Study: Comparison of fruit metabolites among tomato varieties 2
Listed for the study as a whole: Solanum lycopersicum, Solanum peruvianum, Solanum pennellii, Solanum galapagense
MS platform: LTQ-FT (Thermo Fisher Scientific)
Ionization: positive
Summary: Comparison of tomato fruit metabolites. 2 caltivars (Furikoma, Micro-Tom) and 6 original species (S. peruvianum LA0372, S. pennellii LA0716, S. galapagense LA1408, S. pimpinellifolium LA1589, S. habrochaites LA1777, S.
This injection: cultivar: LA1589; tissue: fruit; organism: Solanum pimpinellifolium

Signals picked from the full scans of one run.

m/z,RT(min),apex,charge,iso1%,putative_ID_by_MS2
618.233,6.46,1.1e5,-,-,
832.290,6.48,1.2e5,-,-,
157.097,6.51,2.3e5,-,-,
231.134,6.51,2.1e5,-,-,
800.299,6.51,1.8e5,1,38,
1027.350,6.51,1.0e5,1,35,
458.185,6.54,9.1e5,1,18,
685.237,6.54,1.7e5,1,31,
1142.412,6.54,9.6e4,-,-,
343.123,6.56,1.1e5,-,-,
1185.393,6.56,1.1e5,1,58,
504.191,6.59,1.8e5,-,-,
522.147,6.62,9.7e4,-,-,
138.055,6.65,3.2e5,-,-,
275.102,6.65,2.5e5,-,-,
666.173,6.65,1.3e5,-,-,
138.055,6.68,3.1e5,-,-,
222.097,6.68,1.8e5,-,-,
677.178,6.70,3.4e5,1,26,
593.190,6.70,2.1e5,1,25,
335.063,6.73,4.4e5,1,12,
335.064,6.76,2.1e5,1,25,
235.180,6.76,1.9e5,1,17,
543.132,6.79,1.9e5,-,-,
571.234,6.85,1.2e5,-,-,
810.915,6.85,1.2e5,1,17,
235.180,6.88,1.9e5,1,17,
244.093,6.93,2.2e6,-,-,
277.103,6.93,8.8e5,-,-,
487.178,6.93,4.4e5,-,-,
346.149,6.93,2.1e5,-,-,
308.091,6.95,2.2e6,-,-,
348.070,6.95,9.8e5,-,-,
440.175,6.95,5.4e5,-,-,
159.113,6.95,4.6e5,-,-,
664.115,6.95,1.1e5,-,-,
308.091,6.98,2.2e6,-,-,
159.113,6.98,5.1e5,-,-,
630.180,6.98,3.7e5,-,-,
366.284,6.98,9.5e4,-,-,
268.104,7.04,1.0e5,-,-,
810.411,7.42,1.9e5,2,81,
235.180,7.45,1.9e5,-,-,
150.058,7.53,1.2e5,-,-,
610.283,7.56,1.4e5,-,-,
230.990,7.72,1.7e5,-,-,
235.180,7.85,1.7e5,-,-,
210.061,7.88,1.1e5,-,-,
423.017,7.88,1.1e5,1,14,
234.061,7.97,1.7e5,-,-,
423.017,7.97,1.1e5,1,14,
230.990,8.06,1.5e5,-,-,
234.061,8.18,1.8e5,1,8,
235.180,8.27,1.7e5,-,-,
234.061,8.30,1.5e5,-,-,
230.990,8.33,1.2e5,-,-,
235.180,8.65,1.8e5,-,-,
235.180,9.21,1.9e5,-,-,
322.076,9.21,9.8e4,-,-,
171.076,9.36,1.3e5,1,10,
235.180,9.38,1.7e5,1,16,
259.092,9.44,2.4e5,1,13,
171.076,9.44,1.4e5,1,9,
171.076,9.61,1.2e5,-,-,
609.279,9.67,3.9e5,-,-,
235.180,9.70,1.8e5,-,-,
810.412,9.88,1.9e5,2,93,
244.093,9.91,1.7e5,-,-,
244.093,9.94,2.5e5,-,-,
235.180,9.97,1.6e5,1,15,
150.058,9.99,3.3e5,-,-,
376.038,9.99,1.9e5,-,-,
308.090,10.02,2.8e6,1,10,
500.117,10.05,1.8e5,-,-,
322.076,10.14,3.5e5,1,9,
171.076,10.14,1.2e5,-,-,
193.034,10.17,1.4e5,-,-,
385.061,10.17,1.1e5,-,-,
234.061,10.20,3.2e5,1,8,
171.076,10.26,9.6e4,-,-,
235.180,10.42,1.8e5,1,13,
235.180,10.60,1.8e5,-,-,
259.092,10.72,1.3e5,1,30,
235.180,10.75,1.8e5,1,15,
171.076,10.81,2.2e5,-,-,
259.092,10.86,6.4e5,1,11,
171.076,10.86,2.6e5,-,-,
171.076,10.92,2.4e5,1,8,
182.081,10.97,9.4e4,-,-,
235.180,11.18,1.7e5,-,-,
182.081,11.21,9.5e4,1,11,
173.128,11.34,1.5e5,1,8,
182.081,11.45,9.7e4,-,-,
364.065,11.48,1.5e5,-,-,
173.128,11.48,1.4e5,-,-,
235.180,11.60,1.7e5,-,-,
284.099,11.60,1.5e5,-,-,
286.103,11.71,3.3e5,1,10,
432.124,11.71,3.0e5,-,-,
319.150,11.71,2.7e5,-,-,
188.055,11.71,1.7e5,1,9,
284.099,11.71,1.6e5,1,11,
319.149,11.79,6.0e5,1,12,
398.201,11.79,3.5e5,-,-,
173.128,11.85,8.4e5,1,9,
132.102,11.85,1.0e5,-,-,
182.081,11.95,1.5e5,-,-,
223.107,11.95,1.1e5,-,-,
235.180,11.98,1.8e5,-,-,
369.128,12.04,1.4e6,1,16,
223.107,12.04,6.7e5,1,12,
556.176,12.06,2.4e5,1,25,
188.055,12.06,2.0e5,-,-,
235.180,12.06,1.5e5,-,-,
188.055,12.09,2.6e5,-,-,
375.103,12.09,1.1e5,-,-,
319.149,12.11,5.0e5,1,11,
356.137,12.11,2.8e5,-,-,
188.055,12.11,2.3e5,-,-,
455.151,12.14,1.9e5,-,-,
268.104,12.16,1.1e6,1,11,
370.152,12.16,1.2e5,-,-,
173.128,12.21,1.1e6,1,8,
132.102,12.21,1.1e5,-,-,
173.129,12.30,5.0e5,-,-,
284.098,12.45,4.7e6,1,0,
567.190,12.45,7.1e5,-,-,
285.102,12.45,4.1e5,1,9,
235.180,12.49,1.9e5,-,-,
464.158,12.57,3.2e5,-,-,
480.153,12.60,1.5e5,1,19,
376.037,12.72,2.9e5,-,-,
812.275,12.87,1.8e5,1,32,
538.127,12.89,2.9e5,1,18,
235.180,12.89,2.1e5,-,-,
277.092,12.95,1.7e6,1,10,
553.177,12.95,2.4e5,1,24,
294.118,12.95,2.0e5,-,-,
376.038,12.98,2.8e5,-,-,
342.141,13.13,9.9e4,-,-,
812.274,13.28,3.0e5,1,34,
235.180,13.34,2.3e5,1,13,
370.153,13.37,2.1e5,1,12,
542.201,13.42,4.1e5,1,19,
434.148,13.42,1.1e5,-,-,
235.180,13.57,2.5e5,1,14,
374.108,13.59,9.6e4,-,-,
666.217,13.64,1.0e5,1,26,
650.222,13.69,2.5e5,1,25,
380.148,13.72,9.5e5,1,12,
810.915,13.77,1.9e5,-,-,
680.233,13.80,1.6e5,1,32,
235.180,13.89,2.5e5,-,-,
810.413,13.89,2.2e5,-,-,
286.074,13.94,1.1e5,1,11,
272.095,13.97,1.7e5,1,14,
272.095,14.02,2.0e5,1,12,
166.086,14.11,3.2e5,1,18,
382.170,14.14,1.2e5,-,-,
166.086,14.19,2.1e6,1,9,
547.248,14.19,6.6e5,1,26,
207.112,14.22,3.3e6,1,12,
166.084,14.22,1.1e5,-,-,
207.113,14.28,2.3e6,1,4,C11H15N2O2+
166.086,14.28,1.9e6,1,10,
272.095,14.34,1.0e5,-,-,
207.113,14.37,3.4e5,-,-,C11H15N2O2+
235.180,14.37,2.0e5,1,15,
359.103,14.37,1.2e5,-,-,
394.164,14.37,1.1e5,-,-,
286.074,14.39,9.5e4,-,-,
272.095,14.42,3.9e5,1,11,
235.180,14.42,2.5e5,-,-,
302.105,14.42,1.3e5,-,-,
380.032,14.42,9.5e4,1,19,
235.180,14.62,2.6e5,1,15,
380.032,14.66,9.8e4,-,-,
302.106,14.75,2.1e5,1,13,
251.139,14.81,1.9e5,1,13,
295.139,14.81,1.9e5,-,-,
376.039,14.84,3.1e5,-,-,
589.270,14.84,1.4e5,-,-,
575.291,14.84,9.4e4,-,-,
235.180,14.87,2.8e5,-,-,
281.160,14.87,1.7e5,1,11,
291.107,14.99,4.4e5,1,7,
718.200,15.08,6.2e5,1,32,
235.180,15.14,2.8e5,-,-,
822.303,15.17,2.5e5,1,36,
376.038,15.20,3.4e5,-,-,
458.159,15.28,1.0e6,1,18,
394.164,15.31,4.0e5,-,-,
718.201,15.38,2.9e5,1,30,
488.169,15.47,5.4e5,1,20,
595.223,15.56,2.0e5,1,26,
363.092,15.65,2.7e5,1,14,
235.180,15.68,2.9e5,-,-,
904.264,15.77,2.6e5,1,41,
904.265,15.94,3.2e5,1,43,
556.149,15.94,9.6e4,-,-,
378.035,16.00,3.4e5,1,15,
235.180,16.00,2.9e5,1,14,
457.155,16.00,2.3e5,-,-,
598.235,16.00,1.2e5,-,-,
575.254,16.12,3.2e5,1,23,
376.039,16.12,3.0e5,1,18,
904.265,16.15,3.4e5,1,33,
376.038,16.18,3.5e5,1,16,
235.180,16.18,3.0e5,1,13,
206.100,16.33,1.3e5,-,-,
593.233,16.36,2.1e5,-,-,
246.124,16.39,1.7e6,1,15,
409.187,16.39,3.4e5,-,-,
547.191,16.39,1.9e5,-,-,
775.212,16.39,1.0e5,-,-,
205.097,16.41,3.1e6,-,-,
246.123,16.44,1.8e6,1,14,
813.291,16.44,1.1e6,1,38,
649.297,16.44,4.5e5,1,35,
977.304,16.44,2.1e5,-,-,
773.214,16.46,6.4e5,1,31,
205.096,16.46,1.6e5,-,-,
457.155,16.46,1.3e5,-,-,
205.098,16.49,5.6e5,-,-,
445.207,16.49,2.5e5,-,-,
235.180,16.53,2.7e5,-,-,
407.160,16.56,1.2e5,-,-,
376.038,16.58,3.0e5,-,-,
265.154,16.61,9.1e5,1,14,
265.155,16.66,4.6e5,1,27,
689.230,16.69,2.2e5,1,32,
345.118,16.69,1.8e5,1,11,
362.145,16.71,1.9e5,1,12,
953.353,16.71,9.4e4,1,42,
609.240,16.75,3.5e5,1,25,
177.167,16.89,1.9e5,-,-,
325.149,16.89,1.1e5,-,-,
556.148,16.91,1.1e6,1,25,
556.139,16.91,1.5e5,1,24,
411.114,16.94,3.4e5,1,13,
378.036,16.94,2.8e5,1,19,
543.156,16.94,2.0e5,1,14,
684.235,16.94,1.3e5,-,-,
235.181,16.97,3.4e5,1,13,
378.035,17.00,3.7e5,1,14,
597.182,17.08,2.7e5,1,22,
387.092,17.08,2.3e5,1,11,
865.337,17.08,1.1e5,-,-,
474.261,17.11,2.0e5,1,17,
988.315,17.11,1.4e5,-,-,
556.149,17.14,2.0e6,1,25,
556.139,17.14,3.0e5,1,21,
295.129,17.17,1.4e5,-,-,
757.219,17.19,1.9e6,1,34,
235.181,17.19,2.6e5,1,15,
413.203,17.25,1.4e5,-,-,
597.182,17.29,5.3e5,1,27,
435.129,17.29,2.5e5,1,17,
343.103,17.32,9.6e5,1,14,
685.198,17.32,6.4e5,1,33,
549.255,17.32,4.4e5,1,23,
611.162,17.35,1.5e5,-,-,
411.114,17.35,1.3e5,-,-,
161.107,17.42,1.2e5,-,-,
761.250,17.45,7.7e5,1,35,
597.182,17.51,5.9e5,1,26,
435.129,17.51,2.8e5,1,19,
377.108,17.54,2.3e5,-,-,
487.193,17.57,1.6e5,-,-,
614.804,17.69,1.1e6,2,63,
1228.607,17.69,1.0e6,1,69,
772.452,17.69,1.0e6,1,40,
1229.112,17.69,4.5e5,2,161,
820.905,17.69,2.0e5,2,88,
819.740,17.69,1.8e5,-,-,
533.777,17.69,1.2e5,-,-,
457.157,17.69,1.2e5,-,-,
610.399,17.69,1.0e5,-,-,
820.074,17.69,1.0e5,-,-,
742.216,17.72,1.2e6,1,33,
985.916,17.72,1.7e5,-,-,
791.852,17.72,9.6e4,2,115,
355.099,17.80,5.2e5,1,26,
767.300,17.80,1.4e5,1,33,
355.102,17.83,5.5e6,1,1,
356.106,17.83,7.9e5,1,6,
372.130,17.83,9.9e4,-,-,
726.226,17.86,1.1e5,1,30,
685.192,17.91,5.1e5,1,26,
307.177,17.96,2.1e5,1,15,
378.035,18.01,3.8e5,1,14,
235.181,18.01,3.0e5,1,15,
492.187,18.01,1.4e5,1,17,
376.039,18.04,3.9e5,-,-,
235.181,18.07,3.6e5,1,12,
653.208,18.11,1.0e6,1,31,
415.124,18.11,3.4e5,1,16,
344.134,18.11,1.7e5,-,-,
327.108,18.11,1.1e5,-,-,
206.081,18.14,1.2e5,-,-,
491.213,18.18,1.0e5,-,-,
353.087,18.27,3.5e5,1,14,
447.187,18.27,1.3e5,-,-,
642.152,18.32,1.2e5,-,-,
435.130,18.35,9.1e5,1,20,
597.183,18.35,7.3e5,1,23,
435.124,18.35,1.3e5,-,-,
614.805,18.38,2.7e5,2,70,
1228.617,18.38,1.6e5,1,61,
933.903,18.41,1.8e5,-,-,
814.466,18.45,1.0e6,1,44,
635.811,18.45,1.0e6,2,63,
1270.627,18.45,7.1e5,1,67,
609.287,18.45,2.2e5,-,-,
457.158,18.45,2.0e5,-,-,
1250.129,18.45,9.9e4,-,-,
772.455,18.48,4.1e5,1,38,
411.115,18.48,1.5e5,-,-,
790.463,18.52,1.0e6,1,44,
623.810,18.52,9.9e5,1,24,
628.409,18.52,1.6e5,-,-,
624.311,18.55,3.1e5,2,77,
847.401,18.55,2.5e5,-,-,
447.188,18.55,1.6e5,-,-,
387.202,18.66,3.3e5,1,17,
431.119,18.69,1.3e5,-,-,
613.178,18.73,1.4e5,1,21,
451.124,18.73,1.1e5,-,-,
235.181,18.83,2.9e5,1,16,
609.283,18.86,3.7e5,-,-,
810.920,18.86,1.8e5,1,12,
380.033,18.86,1.1e5,-,-,
235.181,18.89,3.6e5,1,13,
429.103,18.89,1.3e5,-,-,
716.835,18.98,1.5e5,2,67,
695.367,19.01,1.0e6,1,37,
415.125,19.01,1.3e5,-,-,
743.205,19.04,1.9e6,1,35,
814.464,19.09,3.4e5,1,39,
635.810,19.09,3.2e5,2,64,
1270.620,19.09,1.3e5,1,60,
716.836,19.16,7.4e5,2,76,
976.517,19.16,6.7e5,1,49,
1432.683,19.16,3.3e5,1,85,
411.115,19.16,1.6e5,-,-,
597.184,19.22,3.5e5,-,-,
304.249,19.22,1.4e5,-,-,
812.449,19.31,6.6e5,1,45,
634.803,19.31,5.5e5,2,67,
1268.609,19.31,4.3e5,1,80,
504.189,19.31,3.9e5,1,20,
235.181,19.31,3.4e5,-,-,
394.097,19.31,3.3e5,-,-,
644.815,19.34,1.4e6,2,64,
832.477,19.34,9.8e5,1,46,
1288.639,19.34,3.9e5,-,-,
457.158,19.34,1.6e5,-,-,
670.422,19.34,1.5e5,-,-,
650.818,19.38,2.0e5,2,65,
853.419,19.38,1.6e5,3,123,
457.157,19.47,3.3e5,1,23,
635.797,19.47,3.0e5,2,54,
814.443,19.47,2.0e5,1,49,
635.785,19.47,1.3e5,2,52,
814.465,19.50,2.5e6,1,43,
1270.560,19.50,2.1e6,1,73,
1271.067,19.50,1.0e6,2,153,
1270.514,19.50,5.3e5,-,-,
1271.383,19.50,4.5e5,-,-,
832.360,19.50,3.9e5,2,74,
457.158,19.50,2.7e5,1,28,
1271.230,19.50,2.7e5,-,-,
652.411,19.50,2.7e5,1,51,
394.097,19.50,2.3e5,-,-,
142.098,19.50,1.4e5,-,-,
1271.181,19.50,1.3e5,-,-,
619.214,19.50,9.5e4,-,-,
569.790,19.50,9.5e4,-,-,
1270.619,19.53,1.1e7,1,96,
1271.125,19.53,6.5e6,2,164,
847.416,19.53,7.9e5,3,140,
554.784,19.53,3.2e5,2,45,
1271.884,19.53,1.5e5,-,-,
976.520,19.53,1.1e5,-,-,
359.742,19.53,1.0e5,-,-,
635.810,19.56,2.5e6,2,67,
637.318,19.56,1.6e5,-,-,
644.325,19.59,1.2e5,-,-,
411.115,19.66,3.1e5,-,-,
533.188,19.66,1.3e5,-,-,
580.162,19.66,1.1e5,1,17,
521.130,19.72,1.2e6,1,21,
683.185,19.72,9.7e5,1,32,
700.212,19.72,9.6e4,-,-,
373.115,19.75,1.1e5,-,-,
534.786,19.78,5.8e5,2,57,
612.414,19.78,3.4e5,-,-,
543.299,19.78,1.6e5,-,-,
1069.573,19.78,1.0e5,-,-,
727.210,19.81,3.5e6,1,30,
